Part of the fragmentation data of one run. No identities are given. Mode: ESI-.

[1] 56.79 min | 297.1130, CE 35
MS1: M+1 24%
279.2625 8
260.9722 4
254.3076 4
253.2030 100
251.2058 9
235.0971 2
199.0609 3
189.0690 15
184.8666 3
165.0733 5
131.0383 3
121.0192 4
107.0522 3

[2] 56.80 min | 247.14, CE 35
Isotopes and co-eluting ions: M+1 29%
229.0980 100

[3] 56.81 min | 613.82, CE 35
596.1518 40
595.4435 48
583.1284 41
577.3481 15
570.6187 29
569.4109 17
567.7336 28
553.1650 100
552.0952 74
547.6791 34
534.5923 21
529.6301 18
528.7027 16
525.0675 41
523.9898 14
523.3882 18
517.2228 49
456.2461 45
439.3021 24
294.1795 25
255.0950 16
224.0454 34

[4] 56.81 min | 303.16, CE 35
287.3271 5
285.1727 100
273.3160 2
269.1328 4
268.0014 3
267.2130 17
259.1541 5
241.2502 4
210.9882 2

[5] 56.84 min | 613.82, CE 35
598.9737 12
596.2203 21
595.1070 46
585.6940 14
578.1218 15
576.9957 100
568.1070 48
567.0930 22
552.6364 27
551.3525 11
548.9072 9
543.0536 25
539.1870 11
537.9957 54
530.2484 13
484.5417 8
458.3514 19
448.2460 12
393.2329 27
371.3004 10
289.2220 8
265.0783 11

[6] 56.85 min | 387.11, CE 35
373.1414 6
369.3610 100
368.6888 17
351.2417 28
349.8796 22
345.2561 28
344.3766 6
343.1359 26
341.0455 81
329.2996 9
325.2311 6
313.2090 8
297.3582 22
289.0172 7
271.2032 6
257.0607 6
250.1021 4
229.2577 6
207.1809 5
179.0615 12
161.0338 25
157.1758 6

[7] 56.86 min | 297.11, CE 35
279.1973 8
261.1581 9
255.0812 4
253.1233 100
251.1297 4
235.2889 3
211.0738 2
197.0652 3
189.0324 8
183.7891 3
182.8127 2
138.8986 2
130.9412 3
126.8401 4
120.9645 6
115.0703 3
106.8698 6

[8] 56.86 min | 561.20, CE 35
552.3667 11
544.9315 13
543.4896 27
542.7781 89
538.1229 10
523.2532 25
519.8773 16
517.0589 13
514.9695 100
496.8374 16
493.2978 10
486.9471 14
479.3739 32
476.5320 35
474.9605 11
472.9985 30
403.0920 22
381.4425 11
316.3185 28
291.0673 18
219.1825 15
203.2013 11

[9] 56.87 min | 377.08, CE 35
298.3164 6
297.1379 100

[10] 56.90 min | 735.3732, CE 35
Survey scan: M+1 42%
716.8962 27
702.8781 7
697.2689 14
691.5103 18
689.6828 14
678.2764 19
657.3804 18
652.1740 7
650.9120 19
646.6299 10
645.0491 11
554.2414 6
553.4740 36
492.3784 9
458.4763 13
406.4850 25
380.3718 8
346.1632 13
345.2916 100
327.1496 41
311.1452 18
221.0468 5

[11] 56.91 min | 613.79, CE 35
595.9053 24
595.0978 100
591.7314 34
590.2884 25
577.4022 38
575.3741 19
570.4997 23
567.9291 12
560.0564 11
554.0136 10
551.2244 24
548.5895 9
545.1879 9
540.2731 9
531.1457 14
528.0516 56
526.0381 16
517.1701 9
501.1606 14
476.2928 21
457.1417 17
341.3298 13

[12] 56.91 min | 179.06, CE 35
160.9066 100
151.1827 8
149.9802 5
148.8166 15
143.0368 69
136.8485 21
130.9125 63
128.9457 15
118.9198 31
112.8443 15
108.9748 15
89.0306 13
86.9171 8

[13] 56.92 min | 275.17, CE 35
259.2140 4
257.2283 100
239.1726 3
231.0957 4
219.8923 3

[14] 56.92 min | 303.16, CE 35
285.2053 100
269.2872 2
268.1024 2
267.2094 13
243.0383 2

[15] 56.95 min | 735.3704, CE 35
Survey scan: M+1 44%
718.4068 3
717.0728 4
713.0490 6
712.2551 7
698.9127 14
691.5104 11
689.1324 8
665.9714 5
624.6479 7
617.4343 5
586.7050 10
554.6145 13
553.4863 36
517.4955 6
509.2386 6
492.4095 13
458.5617 14
405.9185 3
345.2484 100
327.2359 37
250.1265 5
241.0182 3

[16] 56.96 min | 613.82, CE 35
596.2227 100
595.0037 24
578.0577 29
575.0103 14
570.2728 29
567.9887 17
566.9677 38
555.1478 31
551.1381 47
550.2933 31
549.2781 50
545.3847 90
539.2505 14
524.1055 12
520.1801 17
508.3010 22
506.9742 14
505.6526 14
502.9575 14
455.0864 26
418.0375 38
239.1011 14

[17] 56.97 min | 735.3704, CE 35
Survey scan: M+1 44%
719.5945 10
718.0231 31
692.2717 44
689.9262 11
680.7657 24
676.5240 41
674.3359 7
631.3679 10
554.5104 18
553.4486 12
545.3405 7
531.7465 13
527.0836 48
510.5527 8
478.2582 13
459.5000 25
458.4315 17
356.4019 9
346.3152 29
345.3215 100
328.2517 74
327.3276 13

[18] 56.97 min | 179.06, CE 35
161.9674 7
161.0801 100
158.9840 4
150.9668 13
142.9916 82
137.1679 6
134.9395 43
131.1115 12
125.1268 4
119.0549 63
113.0473 20
108.1111 5
92.8719 10
88.9298 63
86.8738 36

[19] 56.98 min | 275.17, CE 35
259.2177 4
257.2616 100
247.1476 2
231.0283 3

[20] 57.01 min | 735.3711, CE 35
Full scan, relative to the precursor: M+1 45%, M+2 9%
726.4148 10
717.6781 13
691.6788 24
688.8900 16
674.4919 5
673.3575 6
645.1628 5
639.4924 8
624.4484 13
581.5631 10
554.4142 39
553.3989 48
492.5067 27
473.5249 5
458.4449 49
432.4280 5
413.4263 12
345.3105 96
327.8719 6
327.1223 100
325.1911 7
293.1868 5

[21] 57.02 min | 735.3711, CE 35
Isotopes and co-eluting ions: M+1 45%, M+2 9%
697.9812 6
694.5258 10
692.4504 9
691.4399 6
689.8852 5
673.2844 5
668.3472 5
554.6517 33
553.5362 18
545.3011 5
511.7225 9
510.5090 6
509.5838 12
476.5002 5
413.4507 6
385.1114 6
346.3234 37
345.1543 100
334.0223 6
329.3840 8
328.2404 19
327.2727 34

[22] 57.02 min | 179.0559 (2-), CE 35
163.2833 3
161.0280 52
158.8362 5
151.0348 43
149.0018 18
143.0544 87
136.9223 13
134.8723 100
133.0682 6
120.8573 10
119.1042 30
113.0119 11
106.7447 28
100.9664 6
88.8233 64
86.7743 13
80.9211 10
70.9978 34

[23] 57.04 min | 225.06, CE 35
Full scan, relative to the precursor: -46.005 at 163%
209.0726 4
207.1278 100
197.2367 4
188.8618 5
185.0410 3
181.1550 3
179.0648 22
163.1088 4
153.0372 8
139.1313 2
124.9362 8

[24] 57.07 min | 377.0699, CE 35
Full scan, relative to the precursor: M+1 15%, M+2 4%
298.1230 5
297.1367 100

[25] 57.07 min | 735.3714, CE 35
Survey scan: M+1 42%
718.3243 21
629.6342 11
580.2723 5
554.4266 5
553.3586 36
536.5730 19
510.5417 32
493.5966 10
485.9071 7
479.0656 14
478.3284 13
475.1442 16
459.4738 28
458.3411 17
346.1204 31
345.2977 100
327.2328 47

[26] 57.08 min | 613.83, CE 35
603.9688 100
595.9548 39
594.9167 9
590.3879 34
578.0560 45
570.6378 22
568.3105 23
566.8970 24
565.6382 24
539.1820 9
530.1589 11
518.0942 9
508.5758 9
497.5205 10
477.8378 53
409.7753 5
394.2495 13
263.0500 16

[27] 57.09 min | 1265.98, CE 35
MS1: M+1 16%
1250.1046 11
1191.7625 15
1105.8578 100

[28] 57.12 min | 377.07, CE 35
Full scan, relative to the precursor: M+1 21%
298.1980 5
297.1351 100

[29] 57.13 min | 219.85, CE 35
204.9676 6
201.8129 100
201.1077 28
189.0595 3
183.9515 3
182.8991 13
181.9384 3
177.1150 8
175.9830 5
173.9040 2
173.0002 86
144.9305 3
129.8868 6
88.9094 3

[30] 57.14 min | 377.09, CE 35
298.3117 10
297.1694 100

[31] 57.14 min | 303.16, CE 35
285.2531 100
269.1528 4
267.1799 14
259.0304 4
241.2330 3

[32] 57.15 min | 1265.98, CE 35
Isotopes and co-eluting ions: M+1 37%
1247.7297 4
1245.9348 9
1216.7693 19
1154.1436 8
1106.0813 100
1077.3303 7
1002.0260 9

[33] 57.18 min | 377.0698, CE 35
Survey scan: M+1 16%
359.1653 3
298.1507 7
297.1534 100

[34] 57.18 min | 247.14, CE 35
231.1066 2
229.1462 100

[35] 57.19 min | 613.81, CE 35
596.1498 99
595.0474 43
581.5769 23
569.9583 21
568.1545 51
566.8827 100
555.0712 60
552.7497 47
549.8105 25
540.1202 41
536.9888 16
534.7653 53
527.5090 21
525.1199 36
521.2878 34
516.2667 12
512.1852 24
475.7585 20
442.6624 51
371.1400 16
287.9110 15
261.2448 15

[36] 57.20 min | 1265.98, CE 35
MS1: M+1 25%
1246.8468 42
1106.0612 94
905.8214 100

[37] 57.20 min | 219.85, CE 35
204.8559 9
204.1054 8
201.9409 100
201.1784 60
189.9862 3
184.0318 2
182.8260 6
179.0117 2
175.0387 6
173.9875 6
172.9937 56
144.9665 2
137.1280 3
135.0829 3

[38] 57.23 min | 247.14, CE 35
230.9724 3
229.2014 100

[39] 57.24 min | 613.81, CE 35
596.1079 33
595.0095 65
594.1888 13
593.2329 7
577.4986 27
576.6163 14
575.1663 14
570.6000 8
567.1136 100
551.8668 11
539.6658 14
525.6127 12
518.0927 43
517.1995 26
516.2346 7
511.5061 54
498.8690 17
492.9573 23
459.4089 29
313.1816 17
291.1190 17
222.0001 7

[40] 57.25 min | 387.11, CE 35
371.0172 6
370.0805 10
369.1801 100
359.1790 5
357.1673 4
353.8036 7
351.1879 24
350.1517 4
344.9026 10
343.1652 18
341.3888 32
340.6732 11
327.0871 9
322.7149 7
315.3157 5
292.3664 8
291.2063 23
251.1508 5
243.1929 6
240.9719 9
218.1985 8
160.9884 28

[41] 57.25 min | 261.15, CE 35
245.2567 3
244.1236 2
243.1924 100
217.9504 2
203.0429 2
175.1279 2

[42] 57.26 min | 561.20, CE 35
551.4963 41
543.5831 65
542.9504 94
537.1505 68
528.2427 26
525.8204 37
520.5422 54
514.3922 100
512.9972 42
501.1365 20
500.3802 15
472.3002 17
441.2103 22
429.3037 62
405.2344 19
374.1606 16
357.2211 20
320.0283 34
293.1412 28
231.0063 23
212.8758 17
175.1736 24

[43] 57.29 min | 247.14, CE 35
229.2043 100

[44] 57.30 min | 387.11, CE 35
373.1138 16
369.3273 100
368.6946 56
352.1294 11
351.2068 64
350.0070 24
345.0568 20
343.2298 38
342.0142 8
341.2452 61
329.0217 8
327.1517 6
312.9252 15
308.9594 10
301.8735 5
301.2445 6
293.2478 4
291.2545 6
289.2888 8
254.2346 9
228.9750 9
160.9504 37

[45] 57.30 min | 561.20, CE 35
543.8920 18
543.0298 100
536.9422 18
525.5255 15
524.4090 55
523.2849 24
519.0999 18
517.5560 18
516.1962 14
515.1367 81
512.9776 21
502.2872 15
497.3694 13
488.6950 23
465.2885 83
463.3074 32
455.0370 29
447.8234 16
439.5299 51
373.3259 29
306.9322 14
222.1973 15

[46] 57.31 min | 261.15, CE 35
243.1562 100

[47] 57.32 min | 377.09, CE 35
359.0534 5
358.2937 2
333.1665 2
298.2339 7
297.1674 100
161.0276 2

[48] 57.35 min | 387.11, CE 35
369.3825 100
368.2477 24
359.2130 3
355.1404 7
352.0020 34
351.1875 43
350.2882 13
348.9663 4
345.0152 62
344.0749 9
343.0153 16
341.1208 47
329.0391 8
327.2105 9
325.3600 10
309.2413 11
292.7817 5
291.0201 9
287.0366 5
183.2074 4
160.9386 32
159.0752 4

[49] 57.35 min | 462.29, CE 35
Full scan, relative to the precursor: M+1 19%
445.4026 25
444.6571 27
443.8725 72
426.2105 100
424.4610 14
423.7502 14
421.1580 14
418.8649 86
418.1064 75
416.2520 69
406.3654 11
398.2807 15
388.1013 26
374.3859 19
367.1325 16
366.0198 11
346.2175 16
333.8899 41
319.2172 20
284.1227 17
232.0663 13
131.9859 15

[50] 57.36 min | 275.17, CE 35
257.2267 100
228.9635 3

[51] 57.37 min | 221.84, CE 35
204.0730 100
185.9240 30
98.0485 21
86.7167 12

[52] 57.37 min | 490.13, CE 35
481.1099 7
473.3509 7
471.9641 24
471.0743 19
459.9099 4
455.0564 7
454.2338 100
452.0940 4
445.2184 7
444.1910 15
419.8086 3
417.4923 2
403.9485 3
375.1770 12
347.3580 5
335.8424 4
330.1677 4
300.1835 5
262.1415 2
242.1189 8
184.8414 7

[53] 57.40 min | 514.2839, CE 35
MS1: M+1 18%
497.5566 25
496.2415 98
492.2848 26
484.0306 15
479.2194 16
478.2319 100
476.2469 51
467.9204 29
461.5577 23
460.0075 10
454.3293 16
442.1517 12
437.5161 9
435.2154 9
432.5319 24
430.2419 29
418.1649 27
372.3990 10
371.6553 19
354.2089 14
353.2122 25
261.2516 15

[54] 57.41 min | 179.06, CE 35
163.9872 13
163.0136 13
161.1024 100
150.9128 99
142.9322 97
136.9153 13
135.0185 60
114.0755 24
113.0734 8
108.9111 15
88.9684 51
80.9466 10

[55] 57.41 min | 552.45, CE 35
535.0417 29
534.1027 100
532.9698 41
517.3090 45
516.1234 50
515.3766 35
514.0833 29
507.9054 33
507.0265 43
505.8574 51
497.9503 23
471.1456 20
460.2258 27
456.2230 32
426.9955 20
423.8691 90
390.3087 33
355.3971 19
303.9958 46
222.0942 33
203.7645 27
184.8162 21

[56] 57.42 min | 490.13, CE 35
472.3598 4
455.0789 6
454.3303 100
445.2625 2
444.3038 5
427.9977 3
400.2033 3
392.2464 2
359.2136 3
346.9997 2

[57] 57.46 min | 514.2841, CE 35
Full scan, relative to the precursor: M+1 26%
497.3312 18
496.2628 100
478.3118 91
476.3106 13
470.1015 15
467.1905 8
462.2968 12
455.0830 21
454.2593 11
440.0321 16
425.8649 10
419.2361 7
412.4496 9
388.7244 10
359.1851 24
354.3036 10
353.4075 53
334.2209 11
319.2975 17
272.1910 13
243.1668 11
220.0896 8

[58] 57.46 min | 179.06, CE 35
163.1995 6
160.9336 100
151.0752 9
148.8543 22
143.1010 19
134.9574 41
131.0499 7
99.1376 9
97.0744 7
86.9812 20
81.0230 3
71.0384 4

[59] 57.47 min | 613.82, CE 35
605.5436 12
596.5389 50
595.3925 9
594.7193 27
580.7424 14
578.2004 22
577.3735 27
568.2418 8
567.1135 100
560.2206 20
555.8591 11
554.0420 42
549.9774 14
542.8239 17
523.2354 15
517.2500 17
407.3559 13
370.2637 9
361.0538 13
285.2297 14
283.8005 18
271.1246 35

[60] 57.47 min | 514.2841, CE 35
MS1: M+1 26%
506.7690 27
498.0684 13
497.2921 100
496.3819 16
494.8916 12
484.9268 12
480.2610 20
479.3228 47
471.2336 49
470.0416 12
468.9772 46
466.9892 20
455.4200 15
454.8019 11
446.5413 11
431.4810 12
430.7512 37
419.3499 16
393.4025 10
372.4369 20
353.3712 28
343.3472 27

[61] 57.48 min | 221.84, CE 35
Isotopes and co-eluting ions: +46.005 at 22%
205.1225 10
203.9605 100
203.0234 12
193.9733 6
186.1812 3
182.9035 7
178.1638 3
176.0842 4
175.0247 8
165.8217 10
148.9885 12
130.9863 9
129.0518 5
124.8622 5
122.9032 3
96.9880 8
73.0014 8

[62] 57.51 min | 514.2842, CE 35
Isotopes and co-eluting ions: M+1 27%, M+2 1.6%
504.8773 6
497.3294 23
496.3923 100
478.2082 26
476.3117 7
469.4523 8
443.0615 5
441.6602 6
430.3904 12
428.5060 6
424.1283 7
414.7145 8
412.4549 14
398.1838 5
388.3439 8
371.4420 10
369.4088 10
354.3391 11
353.2519 54
351.3087 6
335.3424 5
332.9603 8

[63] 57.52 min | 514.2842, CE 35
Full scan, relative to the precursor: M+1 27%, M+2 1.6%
499.1973 33
497.3697 84
496.4584 59
479.2161 69
472.1345 38
469.0767 35
453.4078 30
437.0385 27
432.4954 50
428.0097 38
414.3663 40
413.4136 33
410.2639 37
388.8481 26
372.4063 45
371.3739 32
369.1854 68
353.0753 100
349.0681 27
277.2369 64
273.2596 26
253.2746 46

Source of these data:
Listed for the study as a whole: food metagenome, blank sample
Acquired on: LTQ-FT (Thermo Fisher Scientific)
This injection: food: Yogurt; organism: food metagenome
Data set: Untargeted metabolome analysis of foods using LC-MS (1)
